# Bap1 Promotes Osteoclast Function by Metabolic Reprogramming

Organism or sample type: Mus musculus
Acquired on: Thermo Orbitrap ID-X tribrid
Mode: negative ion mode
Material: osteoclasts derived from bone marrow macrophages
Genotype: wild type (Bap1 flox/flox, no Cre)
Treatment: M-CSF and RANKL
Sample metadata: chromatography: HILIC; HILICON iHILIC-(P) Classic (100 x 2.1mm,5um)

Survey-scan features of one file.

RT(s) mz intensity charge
13 94.981 7.1e5 -
13 255.233 2.3e5 -
13 91.022 1.4e5 -
13 116.928 9.6e4 -
13 166.054 9.1e4 1
15 114.936 7.8e4 1
17 94.981 7.5e5 1
17 155.002 5.8e4 -
17 95.980 4.2e4 -
19 91.022 1.3e5 -
28 194.906 1.1e5 -
28 91.022 9.3e4 -
28 155.002 5.9e4 -
34 116.928 1.0e5 -
39 91.022 9.8e4 -
41 94.981 5.8e5 -
43 166.054 9.8e4 -
45 116.928 1.0e5 -
49 273.127 2.7e5 2
49 463.264 5.9e4 -
51 298.943 3.7e6 1
51 311.169 2.1e6 1
51 325.184 2.1e6 1
51 339.200 1.0e6 1
51 94.981 6.8e5 -
51 297.153 6.2e5 1
51 321.174 5.7e5 1
51 473.283 5.3e5 1
51 265.148 4.3e5 -
51 248.080 2.7e5 2
51 773.533 1.8e5 1
51 369.980 1.5e5 -
51 435.958 1.5e5 -
51 465.305 9.6e4 -
51 162.982 9.0e4 -
51 776.524 8.0e4 1
51 817.500 7.9e4 -
51 433.141 7.7e4 -
51 280.953 7.1e4 -
51 841.499 6.9e4 -
51 309.173 6.5e4 -
51 750.506 6.2e4 -
51 141.021 6.2e4 -
51 279.164 5.7e4 -
51 416.761 4.6e4 -
52 885.549 1.6e6 1
52 293.176 1.3e6 1
52 836.544 1.1e6 1
52 834.528 9.0e5 1
52 303.233 7.9e5 1
52 883.535 7.2e5 1
52 327.233 7.1e5 1
52 810.527 5.0e5 1
52 819.518 4.8e5 1
52 329.248 4.8e5 1
52 837.546 4.8e5 1
52 311.295 3.6e5 1
52 168.989 3.5e5 -
52 867.517 3.2e5 1
52 865.504 2.9e5 1
52 326.270 2.7e5 1
52 299.259 2.7e5 1
52 509.289 2.5e5 1
52 857.519 2.5e5 -
52 786.530 2.3e5 1
52 176.046 2.3e5 -
52 555.272 2.1e5 1
52 256.233 2.1e5 -
52 271.228 2.0e5 1
52 788.546 2.0e5 1
52 747.519 1.8e5 -
52 305.179 1.8e5 -
52 236.106 1.7e5 -
52 239.129 1.6e5 -
52 274.980 1.6e5 -
52 339.327 1.5e5 -
52 173.495 1.4e5 -
52 795.519 1.2e5 1
52 843.518 1.2e5 1
52 283.278 1.2e5 -
52 760.513 1.2e5 1
52 365.342 1.1e5 -
52 90.010 1.1e5 -
52 221.155 1.1e5 -
52 301.217 9.6e4 -
52 195.139 9.6e4 -
52 155.002 9.6e4 -
52 557.288 9.4e4 -
52 808.513 9.2e4 -
52 190.062 9.0e4 -
52 771.516 8.8e4 -
52 241.072 8.8e4 -
52 813.549 7.6e4 -
52 255.197 7.5e4 -
52 794.533 7.4e4 -
52 76.970 7.3e4 -
52 636.278 7.1e4 -
52 104.025 6.7e4 -
52 285.207 6.3e4 -
52 417.769 6.2e4 -
52 283.281 6.2e4 -
52 833.520 6.1e4 -
52 297.280 5.9e4 -
52 797.531 5.9e4 -
52 367.358 5.8e4 -
52 832.514 5.7e4 -
52 95.025 5.6e4 -
52 269.140 5.5e4 -
52 483.273 5.3e4 -
52 160.051 5.2e4 -
52 235.171 5.1e4 -
52 118.993 5.1e4 -
52 137.036 4.4e4 -
52 249.150 4.4e4 -
54 255.233 4.6e7 1
54 283.264 4.5e7 1
54 157.123 2.1e6 -
54 281.249 1.7e6 1
54 241.218 1.2e6 1
54 269.249 7.3e5 1
54 253.218 5.8e5 1
54 257.176 3.5e5 1
54 228.205 3.4e5 -
54 365.117 3.0e5 -
54 213.186 2.8e5 -
54 298.239 2.7e5 -
54 297.243 2.7e5 1
54 279.233 2.4e5 1
54 269.212 2.1e5 1
54 267.233 1.8e5 -
54 146.036 1.6e5 -
54 305.248 1.1e5 -
54 239.202 1.1e5 -
54 225.186 9.7e4 -
54 70.817 9.3e4 -
54 331.264 9.0e4 -
54 213.150 7.2e4 -
54 301.238 7.0e4 -
54 70.816 6.5e4 -
54 313.238 6.1e4 -
54 128.035 5.4e4 -
54 185.118 5.2e4 -
54 132.020 4.9e4 -
54 325.311 4.8e4 -
54 187.134 4.7e4 -
54 209.155 4.3e4 -
56 171.139 1.4e6 -
56 199.170 1.1e6 1
56 93.009 3.8e5 -
56 185.155 3.2e5 -
56 249.114 3.1e5 1
56 163.026 3.0e5 -
56 94.005 1.1e5 -
56 187.007 1.1e5 -
56 173.497 8.8e4 -
56 357.149 7.8e4 -
56 155.108 5.5e4 -
56 197.155 5.0e4 -
56 177.092 4.9e4 -
56 187.098 4.8e4 -
57 143.108 7.4e5 -
57 94.981 7.4e5 -
57 112.985 3.6e5 -
57 599.319 1.8e5 -
57 619.288 1.7e5 1
57 524.300 1.6e5 1
57 171.103 1.4e5 1
57 181.052 1.2e5 -
57 321.095 9.5e4 -
57 597.303 9.2e4 -
57 307.112 8.9e4 -
57 328.187 8.6e4 -
57 787.431 5.2e4 1
59 129.092 1.9e5 -
59 169.098 9.1e4 -
59 142.087 5.1e4 -
59 331.142 4.3e4 -
61 94.980 6.4e5 -
61 242.176 5.2e5 1
61 388.155 3.6e5 1
61 748.529 2.2e5 1
61 722.514 1.8e5 1
61 330.203 1.3e5 1
61 300.157 1.1e5 -
61 766.540 7.2e4 1
61 764.525 7.0e4 -
61 314.208 6.6e4 -
61 790.535 6.3e4 1
61 340.224 5.8e4 -
61 163.076 5.6e4 -
61 788.526 5.4e4 1
61 129.056 5.1e4 -
61 772.530 4.5e4 -
61 189.113 4.5e4 -
61 183.103 4.1e4 -
61 364.188 4.0e4 -
62 417.214 7.7e5 1
62 115.076 4.1e5 -
62 171.012 3.8e5 -
62 286.177 1.5e5 -
